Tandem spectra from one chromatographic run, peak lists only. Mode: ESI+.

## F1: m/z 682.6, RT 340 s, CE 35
TOP, >50%: [425.1]
HIGH, 20-50%: [280.9]
MID, 5-20%: [258.3]

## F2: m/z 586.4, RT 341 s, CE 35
TOP, >50%: [530.4]
HIGH, 20-50%: [474.4]
MID, 5-20%: [531.4]
LOW, <5%: [475.4]

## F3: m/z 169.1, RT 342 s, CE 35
TOP, >50%: [141.0]
HIGH, 20-50%: [108.8]
MID, 5-20%: [80.8, 151.0]
LOW, <5%: [123.0, 135.9]

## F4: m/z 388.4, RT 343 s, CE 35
TOP, >50%: [284.2, 369.7]
HIGH, 20-50%: [329.3, 296.4, 370.5, 345.4, 331.4, 327.4, 330.5, 287.1, 302.9, 355.3, 371.2, 285.2, 299.2, 341.4, 297.3]
MID, 5-20%: [271.3, 357.4, 343.3, 371.8, 286.3]

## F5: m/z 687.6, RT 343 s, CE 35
TOP, >50%: [668.6]
HIGH, 20-50%: [669.6]
LOW, <5%: [670.8]

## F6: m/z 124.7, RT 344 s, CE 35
TOP, >50%: [107.0]
HIGH, 20-50%: [80.9, 125.0, 105.9]
MID, 5-20%: [97.0, 96.0, 82.9, 78.8, 80.0, 54.7, 66.8, 82.0, 108.8, 105.2, 98.8]
LOW, <5%: [68.9, 115.2]

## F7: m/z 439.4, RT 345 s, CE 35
TOP, >50%: [383.2, 420.5, 421.3]
HIGH, 20-50%: [155.0, 407.4, 294.9, 281.2, 384.1, 280.5, 349.3, 327.4, 379.5, 406.4, 402.7]
MID, 5-20%: [326.5, 378.6, 365.5, 393.4, 310.2, 299.2, 297.5, 395.4]

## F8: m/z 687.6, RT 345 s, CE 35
TOP, >50%: [668.6]
HIGH, 20-50%: [669.7]

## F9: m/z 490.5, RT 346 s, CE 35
TOP, >50%: [351.4]
MID, 5-20%: [352.5, 377.4, 363.1, 237.0]
LOW, <5%: [473.5, 378.4]

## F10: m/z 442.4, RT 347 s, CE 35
TOP, >50%: [350.3]
MID, 5-20%: [351.3]
LOW, <5%: [245.1, 313.2]

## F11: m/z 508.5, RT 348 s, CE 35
TOP, >50%: [284.3]
MID, 5-20%: [285.4, 490.6, 475.5, 266.3, 489.6]
LOW, <5%: [491.5, 447.4, 298.4, 477.5, 449.4, 476.4, 242.4, 451.5, 267.3, 258.1, 337.3]

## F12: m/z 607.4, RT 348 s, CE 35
TOP, >50%: [551.4]
HIGH, 20-50%: [495.4]

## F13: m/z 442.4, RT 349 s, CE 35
TOP, >50%: [350.3]
MID, 5-20%: [351.4]
LOW, <5%: [245.1]

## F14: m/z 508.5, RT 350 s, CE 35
TOP, >50%: [284.3]
MID, 5-20%: [285.3, 490.6, 489.5, 266.3, 491.6]
LOW, <5%: [475.5, 447.4, 477.4, 298.5, 267.3, 449.4, 476.4, 258.3]

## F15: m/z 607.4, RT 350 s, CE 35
TOP, >50%: [551.3, 495.4]
LOW, <5%: [588.6]

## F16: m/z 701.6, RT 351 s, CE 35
TOP, >50%: [665.5, 683.7]
HIGH, 20-50%: [683.1]
MID, 5-20%: [641.4, 624.5]
LOW, <5%: [447.6, 642.5, 475.6, 669.6, 517.6, 699.7, 476.8, 401.3]

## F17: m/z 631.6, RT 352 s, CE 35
TOP, >50%: [571.5, 613.7, 258.3]
HIGH, 20-50%: [199.0, 374.3, 614.7, 572.5, 612.7]
MID, 5-20%: [375.4, 403.4, 402.3, 599.7, 319.4, 373.2, 376.2, 600.8, 557.7, 598.6, 347.4, 562.4, 404.4, 503.5]

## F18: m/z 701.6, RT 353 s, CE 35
TOP, >50%: [683.5, 665.7]
MID, 5-20%: [624.5, 641.4]
LOW, <5%: [447.7]

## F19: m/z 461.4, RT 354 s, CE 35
TOP, >50%: [429.4]
MID, 5-20%: [326.4, 368.4, 443.2, 179.0]
LOW, <5%: [258.4, 401.3]

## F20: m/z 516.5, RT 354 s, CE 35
TOP, >50%: [258.3]
HIGH, 20-50%: [259.3]
MID, 5-20%: [185.0]

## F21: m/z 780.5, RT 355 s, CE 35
TOP, >50%: [502.5, 721.6, 720.6, 500.3, 518.6]
HIGH, 20-50%: [597.7, 596.9]
MID, 5-20%: [639.4, 479.5, 528.9, 762.7, 643.6, 722.7, 510.4, 301.2, 520.6, 522.6, 593.4, 504.8, 258.3, 711.9, 710.6]

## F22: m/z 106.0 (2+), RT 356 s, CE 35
TOP, >50%: [105.8, 60.9]
HIGH, 20-50%: [90.8, 59.7]
MID, 5-20%: [96.1, 58.1]

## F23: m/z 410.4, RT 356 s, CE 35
TOP, >50%: [186.0, 256.2, 214.2, 284.3, 391.4, 242.2, 142.1]
HIGH, 20-50%: [312.4, 392.4, 270.4, 298.4, 353.4, 158.1, 326.4]
MID, 5-20%: [200.1, 373.3, 377.4, 228.3, 367.3, 257.2, 319.2, 259.4]

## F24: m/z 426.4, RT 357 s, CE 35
TOP, >50%: [280.9, 154.9, 265.2]
HIGH, 20-50%: [247.3, 314.3, 283.3, 367.3, 297.2, 269.2, 282.1, 255.2]
MID, 5-20%: [241.1, 311.2, 163.0, 157.0, 408.5, 181.1, 177.1, 407.4, 149.1, 195.1, 227.2]

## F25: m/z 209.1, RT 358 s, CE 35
TOP, >50%: [116.8]
HIGH, 20-50%: [149.0, 166.8]
MID, 5-20%: [191.0, 134.9]
LOW, <5%: [133.0, 148.3, 181.1, 195.0, 176.9, 117.9, 150.9, 124.9]

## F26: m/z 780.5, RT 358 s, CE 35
TOP, >50%: [721.6, 502.5]
HIGH, 20-50%: [720.6, 500.5, 518.5, 597.8, 501.8]
MID, 5-20%: [528.3, 520.5, 507.6, 760.9, 504.7, 717.9, 595.3, 521.6, 762.1, 505.8, 722.6, 487.7, 526.4, 629.7, 536.9]

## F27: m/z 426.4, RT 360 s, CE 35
TOP, >50%: [265.3, 281.1, 314.3, 367.3, 247.2, 154.9]
HIGH, 20-50%: [283.3, 269.1, 297.2, 255.1, 311.2, 177.1, 241.0, 156.9, 408.4, 282.3, 149.1, 195.1, 407.4, 181.0]
MID, 5-20%: [227.1, 163.1]

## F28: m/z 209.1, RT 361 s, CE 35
TOP, >50%: [116.8]
HIGH, 20-50%: [148.8]
MID, 5-20%: [166.9, 191.0, 134.8, 132.9]
LOW, <5%: [181.1, 177.0, 195.0, 117.8, 166.1, 124.8, 88.9]

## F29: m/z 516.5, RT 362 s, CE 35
TOP, >50%: [258.2]
HIGH, 20-50%: [259.1]
MID, 5-20%: [185.0]
LOW, <5%: [401.4, 498.6]

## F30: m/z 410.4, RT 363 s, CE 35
TOP, >50%: [186.1, 284.3, 158.1, 391.4, 343.3]
HIGH, 20-50%: [353.5, 392.5, 172.0, 377.4, 214.3, 326.4, 270.4, 242.3, 298.3]
MID, 5-20%: [312.4, 340.4, 259.3, 228.3, 185.5, 142.1, 367.3, 258.4]

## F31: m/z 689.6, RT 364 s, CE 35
TOP, >50%: [671.6]
MID, 5-20%: [466.6, 670.8, 669.6, 612.4, 547.6, 431.3]
LOW, <5%: [433.1, 494.7, 438.4, 656.6, 492.6, 361.5, 480.6, 432.3, 643.5, 630.4]

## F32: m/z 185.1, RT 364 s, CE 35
TOP, >50%: [142.9]
HIGH, 20-50%: [167.1]
MID, 5-20%: [100.8, 153.0, 128.8, 166.5, 149.0, 125.0]
LOW, <5%: [160.8, 86.0, 110.9, 157.0, 96.9]

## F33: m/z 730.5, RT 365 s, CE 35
TOP, >50%: [504.8, 476.6, 502.5, 670.5]
HIGH, 20-50%: [671.6, 468.3, 475.7, 669.7, 506.7, 711.5, 478.8, 492.6]
MID, 5-20%: [712.8, 450.4, 693.7, 505.8, 493.6, 672.6, 503.5, 494.5, 520.6, 533.7]

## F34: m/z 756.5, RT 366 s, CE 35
TOP, >50%: [502.4, 494.4, 476.4]
HIGH, 20-50%: [503.9, 573.5, 631.8, 522.6]
MID, 5-20%: [558.7, 696.7, 495.3, 520.6, 504.8, 702.7, 517.7, 697.6, 309.5, 698.5, 257.7, 413.4, 414.2, 501.5, 511.1]

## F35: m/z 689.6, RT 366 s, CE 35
TOP, >50%: [671.8, 671.1, 466.6]
HIGH, 20-50%: [494.7, 438.7, 464.6]
MID, 5-20%: [480.6, 612.5, 452.8, 669.9, 431.0, 547.6, 258.5, 520.7, 492.8, 503.5]
LOW, <5%: [656.7, 433.2, 436.8, 377.4, 283.6, 437.8]

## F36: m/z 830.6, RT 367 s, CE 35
TOP, >50%: [770.6, 646.6]
HIGH, 20-50%: [769.7, 771.6]
MID, 5-20%: [645.6, 647.6]

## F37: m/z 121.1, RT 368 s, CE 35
TOP, >50%: [60.8, 102.9]
HIGH, 20-50%: [78.8]
MID, 5-20%: [102.3]

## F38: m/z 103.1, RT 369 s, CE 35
TOP, >50%: [60.8, 59.9]
HIGH, 20-50%: [58.9, 103.3, 57.9]
MID, 5-20%: [76.0, 84.1, 69.9]
LOW, <5%: [70.9, 87.1]

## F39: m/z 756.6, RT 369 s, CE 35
TOP, >50%: [502.4, 494.5]
HIGH, 20-50%: [476.5]
MID, 5-20%: [631.9, 504.5, 258.3, 503.8, 520.6, 573.8, 573.0, 719.6, 575.5, 738.7, 696.6]
LOW, <5%: [532.7, 330.4, 631.3, 587.8, 413.3, 720.2, 443.2, 697.4]

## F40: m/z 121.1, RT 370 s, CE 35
TOP, >50%: [60.7, 102.9]
HIGH, 20-50%: [78.7]
LOW, <5%: [92.9]

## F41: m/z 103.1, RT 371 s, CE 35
TOP, >50%: [60.8, 59.9]
HIGH, 20-50%: [58.8]
MID, 5-20%: [85.0, 70.7, 70.0, 55.8]
LOW, <5%: [57.8, 74.1, 85.8]

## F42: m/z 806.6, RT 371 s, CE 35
TOP, >50%: [746.7, 622.6]
HIGH, 20-50%: [746.0, 526.4, 747.6]
MID, 5-20%: [623.7, 520.4, 502.5, 621.6]
LOW, <5%: [788.6, 544.3, 522.8, 648.6, 465.4, 620.6, 780.7, 748.5, 779.6, 600.7]

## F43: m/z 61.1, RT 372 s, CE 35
TOP, >50%: [60.8]

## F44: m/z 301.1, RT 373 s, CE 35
TOP, >50%: [245.2]
HIGH, 20-50%: [283.2]
MID, 5-20%: [282.4, 255.2, 170.9, 241.1, 238.3, 269.1, 246.2]
LOW, <5%: [268.2, 197.2, 227.2, 265.2, 286.9, 260.3, 259.1, 215.2, 272.3, 252.2, 213.0, 284.3]

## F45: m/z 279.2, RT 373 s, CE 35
TOP, >50%: [205.1, 149.0]
HIGH, 20-50%: [204.4]
MID, 5-20%: [261.2, 260.1, 223.1, 167.0, 236.1]
LOW, <5%: [201.1, 235.2, 251.0, 123.1, 94.8]

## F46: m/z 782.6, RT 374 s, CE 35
TOP, >50%: [502.5, 520.4]
HIGH, 20-50%: [723.3]
MID, 5-20%: [722.4, 595.9, 542.8, 598.9, 496.5]
LOW, <5%: [599.8, 765.8, 532.3, 477.3, 724.5, 531.4, 663.2]

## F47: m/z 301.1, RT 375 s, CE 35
TOP, >50%: [245.0, 283.3]
HIGH, 20-50%: [282.2]
MID, 5-20%: [170.9, 255.3, 246.1, 269.3, 284.3, 272.2, 259.1, 241.2, 268.2, 243.2, 257.1, 215.0, 201.0, 273.2, 197.0]
LOW, <5%: [188.9, 264.3, 254.5, 238.1]

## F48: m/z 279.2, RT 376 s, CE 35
TOP, >50%: [204.9, 149.0]
MID, 5-20%: [236.1, 200.9, 261.1, 238.1, 237.0]
LOW, <5%: [247.1, 260.1, 223.0, 251.3, 233.2, 253.4, 151.1, 235.0, 219.5]

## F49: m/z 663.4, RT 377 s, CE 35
TOP, >50%: [607.4, 551.4]
MID, 5-20%: [495.4]

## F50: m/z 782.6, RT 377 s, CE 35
TOP, >50%: [502.5, 520.5]
HIGH, 20-50%: [723.3]
MID, 5-20%: [722.5, 599.7, 664.1, 763.7, 443.3, 528.4, 598.8, 664.7]
LOW, <5%: [532.2, 613.2, 497.2, 227.3, 500.3, 531.4, 750.2, 530.4, 298.4, 504.5]

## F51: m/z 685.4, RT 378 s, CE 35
TOP, >50%: [667.5]
HIGH, 20-50%: [429.5, 401.2, 502.5]
MID, 5-20%: [430.5, 665.8, 402.3, 641.3, 670.9, 523.0, 475.7, 625.8, 431.5, 664.3, 445.0, 489.8, 584.9, 653.7, 326.4, 264.3, 521.5, 355.2]

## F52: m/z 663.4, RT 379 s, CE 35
TOP, >50%: [607.4, 551.4]
MID, 5-20%: [495.4]

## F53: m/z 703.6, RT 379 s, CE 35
TOP, >50%: [685.5]
MID, 5-20%: [626.4]

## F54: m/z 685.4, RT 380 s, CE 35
TOP, >50%: [667.4, 429.5]
HIGH, 20-50%: [264.4, 502.7, 401.4, 402.4, 626.4]
MID, 5-20%: [624.8, 668.1, 298.3, 648.0, 376.8, 560.6, 497.3, 326.4, 430.4, 629.5, 503.8, 455.7, 407.3, 653.0, 412.5]

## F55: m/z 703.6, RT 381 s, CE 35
TOP, >50%: [685.7]
MID, 5-20%: [685.0, 626.4]
LOW, <5%: [667.8]

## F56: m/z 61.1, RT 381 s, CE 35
TOP, >50%: [60.6]

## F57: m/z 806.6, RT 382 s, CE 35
TOP, >50%: [746.5]
HIGH, 20-50%: [622.5, 550.4, 747.5]
MID, 5-20%: [478.5, 621.6, 745.8, 623.5, 496.3, 568.6]
LOW, <5%: [502.0, 497.5, 759.9, 600.7]

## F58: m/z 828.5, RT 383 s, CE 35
TOP, >50%: [769.5, 645.6]
MID, 5-20%: [770.6, 646.7]

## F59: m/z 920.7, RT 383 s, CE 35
TOP, >50%: [663.5]
HIGH, 20-50%: [607.4, 551.3]
MID, 5-20%: [495.3]

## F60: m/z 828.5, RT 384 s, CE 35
TOP, >50%: [769.6, 645.6]
MID, 5-20%: [770.6, 646.6]

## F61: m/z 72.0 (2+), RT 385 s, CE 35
TOP, >50%: [72.9, 71.9]
MID, 5-20%: [73.5]

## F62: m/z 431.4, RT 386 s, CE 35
TOP, >50%: [165.0]
MID, 5-20%: [413.1, 164.2, 327.4]
LOW, <5%: [205.0, 383.0, 137.0, 166.0, 179.0, 191.0]

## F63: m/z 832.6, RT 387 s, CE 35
TOP, >50%: [772.6, 771.7]
HIGH, 20-50%: [647.6, 648.6, 771.0]
MID, 5-20%: [550.5, 649.6, 773.7, 646.7]
LOW, <5%: [522.5, 503.9, 504.6, 645.9, 510.9, 682.7]

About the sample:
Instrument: Thermo LTQ XL
This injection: run type: pooled QC; chromatography: Reversed phase; Agilent Pursuit 5 C18 (150 x 2.1mm, 5um); material: Blood (plasma)
Title: Development of Novel Pancreatic Cancer Diagnostic Biomarkers via Lipidomic Profiling - Untargeted metabolomics in mice plasma
Accession: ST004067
